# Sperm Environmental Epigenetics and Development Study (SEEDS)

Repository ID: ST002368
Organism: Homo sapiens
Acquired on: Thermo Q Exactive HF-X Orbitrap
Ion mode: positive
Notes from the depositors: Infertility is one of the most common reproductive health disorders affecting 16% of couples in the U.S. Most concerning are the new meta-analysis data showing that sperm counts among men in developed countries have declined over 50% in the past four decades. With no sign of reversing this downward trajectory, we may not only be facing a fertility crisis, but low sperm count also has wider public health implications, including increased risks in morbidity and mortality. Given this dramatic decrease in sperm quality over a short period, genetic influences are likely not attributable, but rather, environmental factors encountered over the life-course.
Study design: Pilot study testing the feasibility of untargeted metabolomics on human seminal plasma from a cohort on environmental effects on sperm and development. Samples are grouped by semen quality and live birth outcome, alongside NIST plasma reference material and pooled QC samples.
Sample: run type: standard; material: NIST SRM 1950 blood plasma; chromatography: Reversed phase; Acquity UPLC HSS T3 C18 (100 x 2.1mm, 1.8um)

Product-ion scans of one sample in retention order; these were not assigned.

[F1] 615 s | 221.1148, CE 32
peak 84.9603 / 35; peak 90.9769 / 22; peak 99.0804 / 8; peak 113.1197 / 6; peak 118.9803 / 8
peak 128.1550 / 6; peak 144.9947 / 11; peak 160.9879 / 9; peak 161.0148 / 32; peak 163.0062 / 45
peak 172.9925 / 9; peak 175.0064 / 30; peak 189.0030 / 8; peak 207.0113 / 22; peak 221.1154 / 100

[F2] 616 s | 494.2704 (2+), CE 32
peak 116.5715 / 1; peak 494.2698 / 100; peak 965.5530 / 9; peak 966.5409 / 3

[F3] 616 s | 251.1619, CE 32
peak 80.9472 / 13; peak 84.9595 / 13; peak 98.9847 / 16; peak 145.1020 / 19; peak 161.0112 / 16
peak 163.0735 / 16; peak 173.0117 / 25; peak 188.9703 / 61; peak 191.0675 / 14; peak 191.1066 / 22
peak 204.9670 / 11; peak 206.9793 / 100; peak 218.9765 / 45; peak 219.0592 / 11; peak 219.1023 / 20
peak 220.9455 / 9; peak 236.9901 / 59; peak 241.0196 / 10

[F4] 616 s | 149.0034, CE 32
peak 60.2726 / 7; peak 62.7113 / 7; peak 84.9597 / 100; peak 105.4253 / 7; peak 142.0239 / 7

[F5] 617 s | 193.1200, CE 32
peak 56.9426 / 9; peak 56.9652 / 11; peak 72.9372 / 28; peak 84.9598 / 99; peak 90.9481 / 18
peak 104.9632 / 10; peak 115.0070 / 14; peak 116.9625 / 25; peak 132.9576 / 51; peak 133.0173 / 32
peak 146.9680 / 21; peak 150.9688 / 15; peak 160.9526 / 20; peak 161.0121 / 100; peak 164.9800 / 13
peak 178.9643 / 21; peak 179.0229 / 41; peak 193.1221 / 20

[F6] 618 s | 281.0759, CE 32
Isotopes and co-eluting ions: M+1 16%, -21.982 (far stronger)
peak 80.9467 / 1; peak 84.9598 / 1; peak 180.8879 / 1; peak 196.9896 / 1; peak 208.8832 / 1
peak 226.8852 / 1; peak 236.8733 / 1; peak 237.0856 / 1; peak 248.9654 / 1; peak 249.0288 / 1
peak 252.8818 / 1; peak 253.8810 / 1; peak 266.9263 / 1; peak 267.0705 / 1; peak 281.0759 / 100

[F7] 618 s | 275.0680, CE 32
peak 56.9651 / 69; peak 72.9369 / 3; peak 84.9595 / 10; peak 175.0434 / 100; peak 175.0776 / 5
peak 193.0536 / 66; peak 206.8922 / 3; peak 211.0663 / 5; peak 229.0607 / 8; peak 231.0693 / 9
peak 243.0905 / 3; peak 247.0645 / 19; peak 249.0815 / 19; peak 257.0469 / 4; peak 260.9034 / 10
peak 265.0766 / 4; peak 267.0919 / 4

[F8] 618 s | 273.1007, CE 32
peak 51.9404 / 8; peak 67.9351 / 6; peak 84.9602 / 8; peak 185.0491 / 7; peak 200.9215 / 6
peak 201.8669 / 7; peak 202.8737 / 12; peak 202.9134 / 30; peak 218.8689 / 25; peak 219.8756 / 12
peak 220.8831 / 27; peak 223.0645 / 17; peak 230.9097 / 12; peak 240.8912 / 6; peak 241.0758 / 49
peak 258.9000 / 44; peak 259.0858 / 100; peak 273.1035 / 13

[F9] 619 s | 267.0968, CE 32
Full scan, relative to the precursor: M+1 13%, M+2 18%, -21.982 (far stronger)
peak 84.9596 / 1; peak 119.0851 / 1; peak 159.1169 / 1; peak 223.1047 / 1; peak 232.1051 / 1
peak 235.1296 / 1; peak 239.0554 / 1; peak 267.0964 / 100

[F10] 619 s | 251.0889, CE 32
peak 55.9348 / 11; peak 84.9599 / 24; peak 98.9846 / 23; peak 119.0853 / 90; peak 161.0109 / 32
peak 173.0122 / 39; peak 174.9567 / 13; peak 188.9695 / 76; peak 191.0666 / 12; peak 192.9647 / 21
peak 205.1257 / 12; peak 206.9792 / 100; peak 218.9790 / 52; peak 219.0572 / 13; peak 219.1022 / 19
peak 220.9955 / 13; peak 236.9883 / 79; peak 251.0876 / 31

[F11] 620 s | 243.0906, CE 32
peak 84.9596 / 12; peak 168.9275 / 5; peak 181.9160 / 7; peak 183.9124 / 13; peak 184.9124 / 29
peak 196.9210 / 17; peak 196.9735 / 5; peak 199.0639 / 6; peak 202.8749 / 11; peak 202.9248 / 12
peak 210.9406 / 6; peak 211.0636 / 24; peak 214.9296 / 9; peak 220.8853 / 19; peak 228.9421 / 10
peak 228.9514 / 7; peak 229.0754 / 100; peak 229.1240 / 6

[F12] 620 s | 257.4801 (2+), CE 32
peak 84.9598 / 26; peak 182.9096 / 8; peak 183.9128 / 9; peak 198.9056 / 11; peak 200.0146 / 8
peak 200.9204 / 9; peak 203.9375 / 7; peak 210.9519 / 12; peak 214.9363 / 12; peak 216.9173 / 15
peak 224.9161 / 24; peak 227.4517 / 14; peak 229.0796 / 8; peak 242.9295 / 100; peak 243.0101 / 9
peak 243.0940 / 11; peak 243.9305 / 20; peak 260.9403 / 15

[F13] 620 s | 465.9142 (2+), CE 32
peak 118.9997 / 96; peak 126.6297 / 100

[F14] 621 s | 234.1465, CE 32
peak 55.9346 / 9; peak 72.9377 / 8; peak 84.9600 / 11; peak 90.9485 / 9; peak 102.9477 / 4
peak 118.9419 / 6; peak 132.9586 / 5; peak 142.9792 / 5; peak 145.0509 / 21; peak 156.0406 / 5
peak 158.9743 / 5; peak 173.0486 / 5; peak 174.0517 / 17; peak 202.0480 / 22; peak 206.0149 / 5
peak 219.9646 / 6; peak 220.0321 / 7; peak 234.1473 / 100

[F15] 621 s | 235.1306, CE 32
peak 57.0700 / 6; peak 84.9597 / 26; peak 104.9641 / 6; peak 145.0180 / 7; peak 163.0272 / 8
peak 170.9569 / 7; peak 174.9943 / 6; peak 179.1077 / 10; peak 188.9685 / 13; peak 189.0450 / 13
peak 203.0583 / 7; peak 207.0537 / 22; peak 220.9875 / 9; peak 235.1294 / 100

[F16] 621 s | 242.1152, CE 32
peak 55.9346 / 6; peak 168.9261 / 3; peak 182.9404 / 9; peak 183.9124 / 100; peak 184.9155 / 3
peak 185.9281 / 6; peak 196.9206 / 9; peak 200.9499 / 3; peak 201.9229 / 31; peak 203.9383 / 8
peak 213.9216 / 5; peak 214.9317 / 3; peak 219.9351 / 8; peak 227.9372 / 30; peak 229.9156 / 9
peak 242.1144 / 24

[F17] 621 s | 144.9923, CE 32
peak 84.9597 / 100; peak 98.9866 / 10; peak 99.0441 / 3; peak 102.9705 / 9; peak 116.9969 / 5
peak 117.0697 / 3

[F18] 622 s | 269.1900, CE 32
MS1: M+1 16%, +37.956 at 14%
peak 50.0181 / 39; peak 72.9356 / 36; peak 80.9477 / 62; peak 81.0694 / 77; peak 84.9598 / 100
peak 107.0858 / 53; peak 109.1002 / 60; peak 133.1033 / 43; peak 139.0732 / 52; peak 149.0950 / 48
peak 173.0490 / 55; peak 193.0540 / 49; peak 222.8989 / 63; peak 237.0790 / 66; peak 240.9092 / 61
peak 251.1847 / 62

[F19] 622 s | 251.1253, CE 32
peak 80.9480 / 5; peak 84.9598 / 5; peak 98.0791 / 5; peak 98.9843 / 10; peak 146.9767 / 5
peak 173.0105 / 17; peak 174.9524 / 5; peak 188.9692 / 29; peak 204.9669 / 6; peak 205.0111 / 5
peak 206.9807 / 53; peak 218.9781 / 29; peak 220.9930 / 8; peak 236.9915 / 33; peak 251.1239 / 100

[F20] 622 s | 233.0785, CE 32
peak 56.9653 / 4; peak 84.9596 / 22; peak 99.0804 / 10; peak 100.9910 / 9; peak 155.0384 / 27
peak 156.9912 / 6; peak 171.0066 / 7; peak 173.0143 / 4; peak 173.0488 / 81; peak 175.0018 / 6
peak 183.0341 / 7; peak 186.9996 / 9; peak 189.0163 / 14; peak 191.0593 / 14; peak 201.0458 / 100
peak 205.0109 / 22; peak 219.0220 / 42; peak 233.0759 / 20

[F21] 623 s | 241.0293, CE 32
peak 84.9605 / 17; peak 99.0802 / 10; peak 105.0342 / 32; peak 183.9130 / 100; peak 185.9294 / 8
peak 201.9239 / 24; peak 208.9863 / 12; peak 209.0318 / 8; peak 209.1159 / 74; peak 210.9911 / 10
peak 213.0767 / 8; peak 226.9570 / 16; peak 227.0261 / 35; peak 227.0988 / 26; peak 227.9400 / 26
peak 229.0032 / 47; peak 229.9182 / 14; peak 241.0279 / 41

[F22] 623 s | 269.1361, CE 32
peak 81.0704 / 33; peak 84.9599 / 47; peak 133.1021 / 27; peak 139.0731 / 39; peak 173.0482 / 23
peak 177.8774 / 20; peak 222.8985 / 40; peak 240.9104 / 44; peak 269.1356 / 100

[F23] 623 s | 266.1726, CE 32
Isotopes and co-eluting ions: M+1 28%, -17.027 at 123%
peak 80.9482 / 8; peak 84.9595 / 26; peak 143.8837 / 8; peak 163.9070 / 7; peak 219.8988 / 27
peak 234.1466 / 100; peak 237.9082 / 74; peak 251.9245 / 23; peak 266.1763 / 91

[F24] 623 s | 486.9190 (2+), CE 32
peak 71.4688 / 75; peak 135.8134 / 82; peak 310.1412 / 89; peak 375.1232 / 100; peak 415.8540 / 95

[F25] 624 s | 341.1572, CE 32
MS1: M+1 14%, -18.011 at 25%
peak 80.9486 / 15; peak 121.0622 / 48; peak 123.0426 / 93; peak 137.0574 / 100; peak 196.0744 / 18
peak 211.0937 / 64; peak 221.1113 / 18; peak 253.1025 / 15; peak 303.8642 / 16

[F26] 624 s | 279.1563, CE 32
peak 80.9477 / 12; peak 84.9600 / 27; peak 123.0409 / 17; peak 149.0240 / 100; peak 158.9283 / 7
peak 163.0748 / 8; peak 179.1054 / 10; peak 190.8709 / 12; peak 208.8839 / 22; peak 214.9179 / 7
peak 218.8672 / 11; peak 221.1157 / 17; peak 232.9272 / 27; peak 233.0704 / 15; peak 236.8790 / 8
peak 249.0396 / 8; peak 261.1457 / 18; peak 264.8705 / 9

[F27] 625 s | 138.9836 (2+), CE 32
peak 64.0124 / 83; peak 84.1807 / 83; peak 86.7110 / 73; peak 159.2463 / 73; peak 223.5971 / 83
peak 270.1239 / 100

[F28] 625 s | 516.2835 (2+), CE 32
peak 110.4398 / 1; peak 284.7444 / 1; peak 371.1331 / 2; peak 516.2839 / 100; peak 965.5903 / 1
peak 1009.1576 / 2; peak 1009.5574 / 9; peak 1010.5773 / 4

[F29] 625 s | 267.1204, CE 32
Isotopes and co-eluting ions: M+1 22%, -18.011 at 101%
peak 63.9771 / 51; peak 80.9475 / 54; peak 84.9596 / 81; peak 95.0844 / 47; peak 206.7987 / 55
peak 235.1478 / 100

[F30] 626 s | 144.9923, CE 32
peak 84.9598 / 100; peak 98.9868 / 10; peak 99.0439 / 3; peak 100.9584 / 3; peak 102.9701 / 10
peak 116.9973 / 5

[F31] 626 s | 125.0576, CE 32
peak 62.9354 / 4; peak 69.0336 / 3; peak 78.9965 / 6; peak 79.0538 / 4; peak 92.9012 / 42
peak 92.9490 / 8; peak 93.0128 / 20; peak 95.9334 / 4; peak 97.0079 / 12; peak 97.0647 / 5
peak 104.9482 / 4; peak 107.0851 / 4; peak 108.0438 / 4; peak 108.9414 / 23; peak 110.9130 / 5
peak 110.9564 / 17; peak 111.0235 / 100; peak 125.0581 / 9

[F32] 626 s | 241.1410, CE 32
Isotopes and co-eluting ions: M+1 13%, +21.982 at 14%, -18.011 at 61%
peak 55.9350 / 6; peak 105.0327 / 19; peak 182.9416 / 12; peak 183.9122 / 100; peak 185.9275 / 7
peak 196.9204 / 6; peak 201.9235 / 33; peak 203.9392 / 8; peak 208.9868 / 7; peak 209.1151 / 83
peak 219.9349 / 10; peak 223.1281 / 25; peak 224.9303 / 6; peak 227.0256 / 14; peak 227.9364 / 33
peak 229.0004 / 22; peak 229.9193 / 12; peak 241.1434 / 85

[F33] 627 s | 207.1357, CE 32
peak 72.9372 / 9; peak 84.9598 / 38; peak 90.9479 / 11; peak 99.0803 / 18; peak 104.9634 / 9
peak 116.9844 / 10; peak 128.9571 / 26; peak 145.9630 / 13; peak 146.9675 / 46; peak 146.9955 / 27
peak 160.9470 / 22; peak 164.9805 / 18; peak 165.0071 / 15; peak 174.9912 / 13; peak 177.9558 / 11
peak 178.9578 / 51; peak 192.9702 / 56; peak 207.1364 / 100

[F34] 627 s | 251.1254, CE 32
peak 84.9599 / 18; peak 98.9842 / 16; peak 99.0823 / 11; peak 109.1025 / 10; peak 142.9999 / 11
peak 161.0111 / 21; peak 173.0112 / 28; peak 174.9543 / 15; peak 174.9954 / 9; peak 188.9690 / 73
peak 191.0606 / 9; peak 206.9807 / 100; peak 218.9798 / 66; peak 219.0171 / 11; peak 220.9988 / 13
peak 236.9476 / 11; peak 236.9906 / 83

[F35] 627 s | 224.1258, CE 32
peak 84.9598 / 20; peak 89.9399 / 12; peak 90.9475 / 13; peak 105.9353 / 44; peak 123.9461 / 12
peak 127.9557 / 18; peak 145.9678 / 24; peak 149.9611 / 58; peak 159.9836 / 16; peak 163.9772 / 34
peak 167.9726 / 13; peak 177.9678 / 31; peak 195.9118 / 42; peak 196.9197 / 13; peak 208.0333 / 42
peak 210.0123 / 19; peak 210.9511 / 31; peak 224.1279 / 100

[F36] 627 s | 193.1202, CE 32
peak 56.9649 / 11; peak 72.9372 / 27; peak 84.9598 / 99; peak 90.9476 / 12; peak 104.9633 / 10
peak 115.0071 / 16; peak 116.9626 / 27; peak 128.9568 / 10; peak 132.9575 / 43; peak 133.0174 / 30
peak 146.9681 / 22; peak 150.9684 / 11; peak 160.9530 / 22; peak 161.0124 / 100; peak 164.9797 / 10
peak 178.9642 / 17; peak 179.0231 / 36; peak 193.1210 / 48

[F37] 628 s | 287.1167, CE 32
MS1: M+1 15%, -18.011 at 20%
peak 84.9598 / 61; peak 93.0706 / 4; peak 94.0579 / 3; peak 102.9462 / 3; peak 107.0871 / 4
peak 135.1163 / 8; peak 202.8743 / 7; peak 209.0849 / 10; peak 218.8681 / 8; peak 219.0639 / 3
peak 220.8835 / 10; peak 227.0966 / 6; peak 237.0796 / 12; peak 240.8706 / 6; peak 255.0912 / 77
peak 258.8828 / 7; peak 273.1013 / 100; peak 287.1161 / 4

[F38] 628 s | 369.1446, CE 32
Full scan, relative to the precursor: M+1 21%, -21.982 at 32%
peak 106.0653 / 100; peak 120.0807 / 31; peak 130.0658 / 24; peak 132.0809 / 7; peak 158.0599 / 25
peak 166.0867 / 6; peak 172.0764 / 6; peak 176.0705 / 15; peak 182.0598 / 5; peak 200.0706 / 38
peak 208.1123 / 6; peak 246.0763 / 9; peak 254.1181 / 14; peak 305.1309 / 14; peak 309.1228 / 7
peak 323.1386 / 15; peak 351.1328 / 11; peak 369.1420 / 57

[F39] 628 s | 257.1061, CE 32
peak 84.9595 / 13; peak 180.8941 / 3; peak 182.9094 / 5; peak 196.9230 / 3; peak 197.9231 / 3
peak 198.9025 / 4; peak 200.9195 / 7; peak 210.9476 / 3; peak 213.0797 / 6; peak 214.9342 / 5
peak 216.9130 / 9; peak 224.9185 / 10; peak 225.0810 / 20; peak 229.0754 / 3; peak 234.9247 / 3
peak 242.9301 / 52; peak 243.0335 / 3; peak 243.0907 / 100

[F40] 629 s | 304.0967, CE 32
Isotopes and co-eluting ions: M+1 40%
peak 55.9345 / 21; peak 67.9351 / 27; peak 72.9372 / 33; peak 74.0752 / 20; peak 196.2210 / 22
peak 201.8696 / 28; peak 202.8747 / 65; peak 203.8821 / 26; peak 218.8691 / 91; peak 220.8835 / 74
peak 272.0703 / 100; peak 276.8506 / 30; peak 290.0818 / 43

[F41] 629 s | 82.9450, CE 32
peak 55.0546 / 100; peak 56.0498 / 17; peak 82.9448 / 9

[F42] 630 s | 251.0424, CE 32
peak 84.9598 / 9; peak 98.9848 / 16; peak 149.0243 / 7; peak 161.0119 / 12; peak 173.0121 / 26
peak 188.9693 / 59; peak 191.0197 / 8; peak 202.9863 / 11; peak 204.9662 / 14; peak 206.9805 / 100
peak 218.9791 / 39; peak 219.0574 / 11; peak 220.9971 / 8; peak 236.9916 / 64

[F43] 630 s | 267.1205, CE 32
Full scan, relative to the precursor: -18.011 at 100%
peak 55.6204 / 45; peak 84.9599 / 100; peak 90.4949 / 61

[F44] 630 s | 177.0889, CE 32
peak 84.9599 / 100; peak 98.9868 / 5; peak 100.9584 / 9; peak 102.9704 / 9; peak 130.9798 / 5
peak 132.9944 / 4; peak 144.9960 / 5; peak 163.0000 / 3

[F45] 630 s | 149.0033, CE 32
peak 84.9600 / 100; peak 121.0290 / 14

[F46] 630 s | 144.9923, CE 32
peak 84.9598 / 100; peak 98.9870 / 10; peak 99.0442 / 3; peak 102.9706 / 9; peak 116.9983 / 7

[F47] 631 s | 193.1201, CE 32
peak 56.9651 / 9; peak 72.9372 / 24; peak 84.9598 / 98; peak 90.9482 / 12; peak 104.9633 / 9
peak 115.0069 / 16; peak 116.9622 / 27; peak 128.9564 / 11; peak 132.9578 / 44; peak 133.0173 / 27
peak 146.9677 / 19; peak 150.9685 / 8; peak 160.9521 / 21; peak 161.0122 / 100; peak 164.9788 / 9
peak 178.9643 / 14; peak 179.0227 / 32; peak 193.1201 / 56

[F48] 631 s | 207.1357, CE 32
peak 84.9295 / 16; peak 84.9598 / 67; peak 99.0801 / 31; peak 100.9903 / 15; peak 128.9571 / 36
peak 128.9846 / 15; peak 145.9632 / 21; peak 146.9671 / 74; peak 146.9956 / 54; peak 157.9661 / 14
peak 160.9468 / 27; peak 164.9778 / 25; peak 165.0069 / 16; peak 174.9901 / 25; peak 177.9574 / 18
peak 178.9571 / 96; peak 192.9710 / 89; peak 207.1368 / 100

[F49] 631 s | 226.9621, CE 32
peak 57.9570 / 5; peak 84.9599 / 100; peak 85.0061 / 6; peak 90.9772 / 22; peak 134.9598 / 22
peak 158.9650 / 8; peak 159.0137 / 9; peak 180.9648 / 8; peak 182.9906 / 10; peak 195.0993 / 84
peak 209.1157 / 66; peak 212.9455 / 82; peak 212.9926 / 10

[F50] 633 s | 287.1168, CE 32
peak 84.9599 / 95; peak 201.0476 / 88; peak 202.8719 / 17; peak 218.8681 / 28; peak 219.9697 / 12
peak 220.8848 / 31; peak 237.0807 / 12; peak 240.8694 / 17; peak 255.0920 / 78; peak 258.8814 / 19
peak 273.1032 / 100

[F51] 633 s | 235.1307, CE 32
peak 56.9650 / 8; peak 57.0709 / 6; peak 58.9610 / 9; peak 84.9598 / 25; peak 132.9585 / 7
peak 141.8263 / 7; peak 145.0174 / 9; peak 163.0273 / 9; peak 188.9668 / 15; peak 189.0443 / 21
peak 202.8982 / 10; peak 207.0541 / 20; peak 220.9089 / 8; peak 220.9860 / 11; peak 235.1309 / 100

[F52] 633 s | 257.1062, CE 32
peak 80.9475 / 10; peak 84.9594 / 28; peak 168.9288 / 6; peak 180.8942 / 6; peak 182.9086 / 9
peak 186.9396 / 8; peak 196.9237 / 8; peak 197.9228 / 6; peak 200.9189 / 11; peak 210.9539 / 8
peak 214.9319 / 9; peak 216.9132 / 14; peak 224.9177 / 25; peak 225.0797 / 11; peak 234.9230 / 7
peak 242.9294 / 100; peak 243.0122 / 7; peak 243.0920 / 47

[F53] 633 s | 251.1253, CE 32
peak 80.9477 / 13; peak 84.9593 / 15; peak 98.9848 / 11; peak 99.0801 / 8; peak 161.0101 / 18
peak 173.0109 / 34; peak 174.9538 / 12; peak 188.9700 / 44; peak 193.0826 / 11; peak 206.9801 / 100
peak 218.9785 / 43; peak 219.0161 / 11; peak 219.0568 / 13; peak 236.9913 / 57

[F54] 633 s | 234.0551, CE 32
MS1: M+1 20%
peak 55.9349 / 28; peak 58.9204 / 17; peak 72.9371 / 39; peak 84.9602 / 47; peak 90.9481 / 38
peak 107.9497 / 16; peak 128.9632 / 21; peak 132.9597 / 24; peak 142.9789 / 21; peak 145.0495 / 94
peak 156.0398 / 19; peak 158.9760 / 20; peak 173.0495 / 25; peak 174.0534 / 66; peak 192.0626 / 17
peak 202.0494 / 100; peak 220.0289 / 41

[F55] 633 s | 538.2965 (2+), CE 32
peak 80.9470 / 2; peak 192.6799 / 2; peak 538.2965 / 100; peak 729.0182 / 2; peak 1053.6013 / 10
peak 1054.6169 / 5

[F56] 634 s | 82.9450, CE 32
peak 55.0546 / 100; peak 56.0496 / 17; peak 82.9449 / 9

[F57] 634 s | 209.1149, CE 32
peak 72.9371 / 9; peak 84.9598 / 100; peak 90.9483 / 11; peak 99.0805 / 13; peak 102.9712 / 8
peak 114.9849 / 11; peak 130.9801 / 18; peak 132.9955 / 17; peak 144.9832 / 16; peak 148.9904 / 15
peak 158.9729 / 21; peak 162.9940 / 17; peak 176.9837 / 74; peak 183.9134 / 6; peak 191.0700 / 6
peak 191.1078 / 7; peak 194.9913 / 5; peak 209.1173 / 53

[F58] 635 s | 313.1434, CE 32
peak 91.0545 / 33; peak 145.1023 / 4; peak 149.0234 / 18; peak 215.9422 / 4; peak 265.0223 / 5
peak 281.0524 / 21; peak 283.0329 / 16; peak 295.2078 / 8; peak 296.9581 / 5; peak 297.0475 / 8
peak 299.0616 / 100; peak 313.1460 / 5

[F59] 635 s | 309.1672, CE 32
peak 55.9344 / 12; peak 72.9370 / 44; peak 73.0479 / 12; peak 80.9486 / 15; peak 84.9598 / 35
peak 102.9483 / 17; peak 190.8732 / 51; peak 191.8778 / 19; peak 206.8655 / 26; peak 207.1384 / 17
peak 207.8804 / 18; peak 208.8832 / 100; peak 218.8699 / 51; peak 236.8793 / 36; peak 262.8881 / 79
peak 277.1423 / 32; peak 291.0898 / 36

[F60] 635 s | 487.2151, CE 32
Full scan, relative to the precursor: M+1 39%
peak 53.0530 / 2; peak 54.1319 / 4; peak 233.8640 / 3; peak 487.2163 / 100

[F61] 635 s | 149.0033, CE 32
peak 84.9597 / 100; peak 98.3500 / 8

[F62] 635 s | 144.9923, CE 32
peak 84.9598 / 100; peak 98.9867 / 9; peak 102.9706 / 10; peak 116.9972 / 5

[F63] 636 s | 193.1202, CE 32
peak 56.9427 / 9; peak 56.9650 / 9; peak 72.9371 / 26; peak 84.9598 / 97; peak 90.9478 / 13
peak 115.0070 / 14; peak 116.9625 / 32; peak 128.9568 / 10; peak 132.9575 / 40; peak 133.0172 / 32
peak 146.9674 / 21; peak 150.9683 / 9; peak 160.9527 / 23; peak 161.0122 / 100; peak 164.9814 / 12
peak 178.9648 / 17; peak 179.0227 / 33; peak 193.1220 / 29

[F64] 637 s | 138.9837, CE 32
peak 50.1450 / 100

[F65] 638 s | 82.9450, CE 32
peak 55.0545 / 100; peak 56.0498 / 18; peak 82.9449 / 7

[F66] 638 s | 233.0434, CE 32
peak 56.9654 / 5; peak 84.9598 / 21; peak 99.0809 / 12; peak 100.9912 / 9; peak 115.0066 / 4
peak 155.0382 / 28; peak 156.9917 / 5; peak 171.0050 / 8; peak 173.0487 / 82; peak 175.0018 / 6
peak 183.0344 / 7; peak 186.9983 / 8; peak 189.0166 / 13; peak 191.0583 / 16; peak 201.0456 / 100
peak 205.0110 / 17; peak 219.0204 / 33; peak 219.0644 / 5

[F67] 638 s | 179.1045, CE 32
peak 72.9372 / 49; peak 84.9596 / 87; peak 86.9540 / 16; peak 90.9479 / 37; peak 102.9698 / 37
peak 104.9639 / 44; peak 104.9847 / 58; peak 116.9632 / 38; peak 132.9586 / 95; peak 132.9802 / 100
peak 133.0179 / 20; peak 134.9961 / 14; peak 146.9737 / 36; peak 150.9694 / 25; peak 161.0118 / 46
peak 163.0021 / 16; peak 164.9853 / 26; peak 179.1079 / 15

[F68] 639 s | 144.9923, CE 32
peak 84.9598 / 100; peak 98.9868 / 10; peak 99.0441 / 3; peak 102.9703 / 10; peak 116.9971 / 5

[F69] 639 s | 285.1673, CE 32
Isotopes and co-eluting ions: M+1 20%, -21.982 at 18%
peak 84.9598 / 2; peak 141.0888 / 3; peak 185.0775 / 1; peak 238.8714 / 1; peak 256.8813 / 1
peak 285.1676 / 100

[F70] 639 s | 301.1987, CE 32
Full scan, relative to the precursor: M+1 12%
peak 84.9591 / 1; peak 173.0503 / 3; peak 175.0443 / 3; peak 193.0564 / 2; peak 253.8647 / 2
peak 254.8435 / 3; peak 272.8568 / 3; peak 273.8598 / 1; peak 286.8670 / 2; peak 287.8615 / 3
peak 301.2016 / 100

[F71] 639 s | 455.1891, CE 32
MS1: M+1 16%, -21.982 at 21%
peak 56.0921 / 3; peak 71.2063 / 3; peak 73.7132 / 3; peak 278.8123 / 4; peak 279.1938 / 28
peak 455.1877 / 100

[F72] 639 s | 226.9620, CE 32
peak 84.9597 / 97; peak 90.9769 / 26; peak 91.9371 / 7; peak 134.9587 / 17; peak 159.0153 / 9
peak 180.9650 / 18; peak 182.9907 / 12; peak 195.0995 / 100; peak 209.1149 / 56; peak 212.9469 / 86
peak 212.9962 / 15

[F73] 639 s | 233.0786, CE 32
peak 56.9652 / 6; peak 84.9599 / 23; peak 99.0803 / 9; peak 100.9913 / 7; peak 155.0380 / 26
peak 156.9911 / 4; peak 171.0063 / 6; peak 173.0486 / 79; peak 175.0023 / 4; peak 183.0340 / 5
peak 187.0004 / 8; peak 189.0161 / 13; peak 191.0598 / 17; peak 201.0459 / 100; peak 205.0111 / 20
peak 219.0290 / 34; peak 219.0646 / 6; peak 233.0757 / 15

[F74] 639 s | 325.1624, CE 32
peak 67.9351 / 24; peak 163.9849 / 23; peak 202.8742 / 87; peak 218.8685 / 65; peak 219.8761 / 32
peak 220.8838 / 100; peak 278.9413 / 23; peak 290.9618 / 51; peak 296.9532 / 84; peak 308.9777 / 35
peak 314.9648 / 50; peak 325.1667 / 83
